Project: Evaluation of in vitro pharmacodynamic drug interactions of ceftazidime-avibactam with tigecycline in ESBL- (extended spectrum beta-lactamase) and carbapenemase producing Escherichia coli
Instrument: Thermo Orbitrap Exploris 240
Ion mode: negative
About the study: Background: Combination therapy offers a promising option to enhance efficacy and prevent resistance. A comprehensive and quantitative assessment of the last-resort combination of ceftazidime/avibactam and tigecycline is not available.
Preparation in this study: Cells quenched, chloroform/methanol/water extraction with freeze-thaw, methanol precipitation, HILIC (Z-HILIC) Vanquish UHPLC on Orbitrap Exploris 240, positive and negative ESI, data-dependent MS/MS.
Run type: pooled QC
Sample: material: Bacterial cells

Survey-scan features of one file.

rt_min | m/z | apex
17.81 | 89.0245 | 3.9e5
17.81 | 179.0383 | 1.8e5
17.82 | 141.0171 | 1.3e6
17.83 | 61.0182 | 1.9e6
17.83 | 156.9911 | 2.7e5
17.84 | 83.0251 | 6.9e5
17.85 | 61.9890 | 1.2e5
17.89 | 61.0181 | 1.9e6
17.89 | 106.0412 | 6.6e5
17.92 | 179.0383 | 1.5e5
17.95 | 73.0296 | 4.6e5
17.95 | 89.0245 | 4.1e5
17.96 | 61.0182 | 1.9e6
17.97 | 119.0171 | 2.3e5
17.99 | 61.0181 | 1.9e6
18.00 | 155.0019 | 9.4e5
18.01 | 61.0182 | 1.8e6
18.01 | 73.0296 | 4.5e5
18.01 | 89.0245 | 3.4e5
18.03 | 61.0182 | 1.8e6
18.04 | 141.0171 | 1.1e6
18.05 | 61.9890 | 1.2e5
18.07 | 83.0251 | 8.6e5
18.07 | 146.9661 | 4.4e5
18.07 | 89.0245 | 3.1e5
18.08 | 106.0412 | 9.7e5
18.08 | 65.0146 | 5.1e5
18.08 | 145.0522 | 1.0e5
18.09 | 61.0181 | 2.0e6
18.15 | 121.0296 | 7.9e4
18.18 | 61.0181 | 2.0e6
18.18 | 106.0412 | 1.0e6
18.20 | 83.0251 | 9.3e5
18.20 | 65.0146 | 6.5e5
18.25 | 155.0019 | 9.5e5
18.27 | 61.0181 | 2.0e6
18.27 | 106.0411 | 1.5e6
18.27 | 65.0146 | 6.5e5
18.27 | 107.0364 | 1.6e5
18.27 | 145.0521 | 1.4e5
18.31 | 141.0171 | 8.8e5
18.31 | 167.8368 | 3.5e5
18.33 | 171.8320 | 1.2e5
18.34 | 155.0019 | 9.5e5
18.35 | 61.0182 | 2.0e6
18.35 | 65.0146 | 5.4e5
18.37 | 134.8951 | 2.0e5
18.38 | 60.0190 | 9.3e4
18.39 | 167.8369 | 4.1e5
18.40 | 65.0146 | 4.9e5
18.43 | 73.0296 | 5.5e5
18.44 | 83.0252 | 8.3e5
18.44 | 65.0146 | 6.2e5
18.44 | 179.0383 | 1.9e5
18.46 | 61.0182 | 2.1e6
18.47 | 167.8369 | 4.1e5
18.48 | 116.9287 | 7.8e5
18.48 | 171.8320 | 1.6e5
18.51 | 131.0364 | 8.6e4
18.52 | 65.0146 | 9.1e5
18.53 | 141.0171 | 7.2e5
18.54 | 61.0182 | 2.0e6
18.54 | 107.0364 | 3.8e5
18.54 | 145.0522 | 2.5e5
18.54 | 124.0518 | 2.4e5
18.54 | 132.0569 | 2.1e5
18.54 | 107.0445 | 2.0e5
18.54 | 163.0628 | 2.0e5
18.54 | 130.0412 | 1.6e5
18.54 | 159.0678 | 1.4e5
18.54 | 148.0518 | 1.4e5
18.54 | 136.0518 | 1.3e5
18.54 | 133.0521 | 1.3e5
18.54 | 131.0365 | 1.2e5
18.54 | 118.0412 | 1.2e5
18.54 | 198.0787 | 1.1e5
18.54 | 121.0521 | 1.0e5
18.54 | 66.0098 | 9.4e4
18.54 | 150.0674 | 8.6e4
18.54 | 147.0678 | 8.4e4
18.54 | 173.0835 | 8.0e4
18.54 | 190.0737 | 7.9e4
18.54 | 144.0569 | 7.7e4
18.57 | 155.0019 | 9.4e5
18.57 | 141.0171 | 7.1e5
18.58 | 106.0412 | 2.2e6
18.62 | 167.8371 | 4.0e5
18.63 | 192.9115 | 2.5e5
18.64 | 65.0146 | 8.9e5
18.64 | 116.0255 | 8.5e4
18.65 | 196.9047 | 7.9e4
18.67 | 155.0019 | 9.3e5
18.68 | 109.0408 | 1.2e6
18.68 | 68.0142 | 7.4e5
18.68 | 107.0364 | 6.6e5
18.68 | 145.0521 | 5.7e5
18.68 | 132.0568 | 5.5e5
18.68 | 107.0445 | 4.0e5
18.68 | 130.0412 | 3.4e5
18.68 | 148.0518 | 3.2e5
18.68 | 157.0521 | 3.1e5
18.68 | 136.0518 | 2.8e5
18.68 | 131.0364 | 2.5e5
18.68 | 122.0361 | 2.5e5
18.68 | 134.0361 | 2.4e5
18.68 | 105.0459 | 2.3e5
18.68 | 150.0674 | 2.1e5
18.68 | 107.0252 | 1.9e5
18.68 | 147.0678 | 1.8e5
18.68 | 66.0098 | 1.8e5
18.68 | 144.0568 | 1.5e5
18.68 | 116.0255 | 1.5e5
18.68 | 108.0204 | 1.3e5
18.68 | 96.0568 | 1.0e5
18.68 | 104.0255 | 1.0e5
18.68 | 90.0098 | 9.9e4
18.68 | 202.0735 | 9.7e4
18.68 | 146.0725 | 9.5e4
18.68 | 149.0470 | 9.2e4
18.68 | 81.0459 | 9.1e4
18.68 | 160.0518 | 9.0e4
18.68 | 139.0514 | 7.6e4
18.69 | 61.0182 | 1.9e6
18.70 | 167.8369 | 4.5e5
18.70 | 171.8320 | 1.5e5
18.71 | 106.0412 | 2.1e6
18.71 | 83.0251 | 9.9e5
18.71 | 65.0146 | 7.7e5
18.73 | 61.0181 | 2.1e6
18.73 | 155.0019 | 9.5e5
18.73 | 73.0295 | 6.7e5
18.73 | 141.0171 | 6.6e5
18.76 | 83.0251 | 1.3e6
18.77 | 196.9028 | 1.0e5
18.78 | 106.0411 | 1.9e6
18.81 | 60.0174 | 9.9e4
18.81 | 213.0896 | 9.8e4
18.82 | 85.9997 | 1.3e5
18.83 | 167.8369 | 4.4e5
18.84 | 106.0412 | 2.3e6
18.85 | 94.9807 | 3.1e5
18.86 | 61.0182 | 2.0e6
18.86 | 210.0787 | 1.8e5
18.86 | 183.0678 | 1.7e5
18.86 | 237.0896 | 1.2e5
18.86 | 239.1053 | 1.1e5
18.90 | 65.0146 | 1.7e6
18.90 | 109.0408 | 1.1e6
18.90 | 107.0364 | 9.6e5
18.90 | 145.0521 | 6.8e5
18.90 | 132.0569 | 6.5e5
18.90 | 107.0445 | 5.1e5
18.90 | 130.0412 | 4.4e5
18.90 | 118.0412 | 3.5e5
18.90 | 133.0521 | 3.3e5
18.90 | 131.0365 | 3.2e5
18.90 | 110.0361 | 2.5e5
18.90 | 134.0361 | 2.4e5
18.90 | 122.0361 | 2.0e5
18.90 | 134.0725 | 1.5e5
18.90 | 104.0256 | 1.2e5
18.93 | 61.0183 | 2.0e6
18.95 | 202.0736 | 1.4e5
18.95 | 184.0630 | 1.3e5
18.95 | 185.0835 | 1.3e5
18.95 | 187.0628 | 1.1e5
18.95 | 188.0944 | 8.0e4
18.98 | 61.0181 | 2.1e6
19.00 | 65.0146 | 1.9e6
19.00 | 171.0678 | 5.4e5
19.00 | 186.0787 | 4.0e5
19.00 | 131.0365 | 3.4e5
19.00 | 198.0787 | 2.7e5
19.00 | 148.0518 | 2.7e5
19.00 | 66.0098 | 2.6e5
19.00 | 173.0835 | 2.5e5
19.00 | 172.0631 | 2.4e5
19.00 | 138.0675 | 1.8e5
19.00 | 213.0896 | 1.8e5
19.00 | 225.0896 | 1.6e5
19.00 | 161.0835 | 1.6e5
19.00 | 116.0256 | 1.5e5
19.00 | 90.0099 | 1.5e5
19.00 | 210.0787 | 1.5e5
19.00 | 108.0205 | 1.4e5
19.00 | 183.0678 | 1.3e5
19.00 | 96.0568 | 1.3e5
19.00 | 104.0256 | 1.3e5
19.00 | 146.0725 | 1.2e5
19.00 | 216.0892 | 1.2e5
19.00 | 237.0896 | 1.1e5
19.00 | 196.0630 | 1.0e5
19.00 | 156.0569 | 1.0e5
19.00 | 160.0631 | 9.8e4
19.00 | 169.0522 | 8.5e4
19.00 | 174.0786 | 8.2e4
19.00 | 243.1001 | 7.8e4
19.01 | 73.0296 | 6.9e5
19.01 | 94.9807 | 3.4e5
19.01 | 224.0944 | 7.8e4
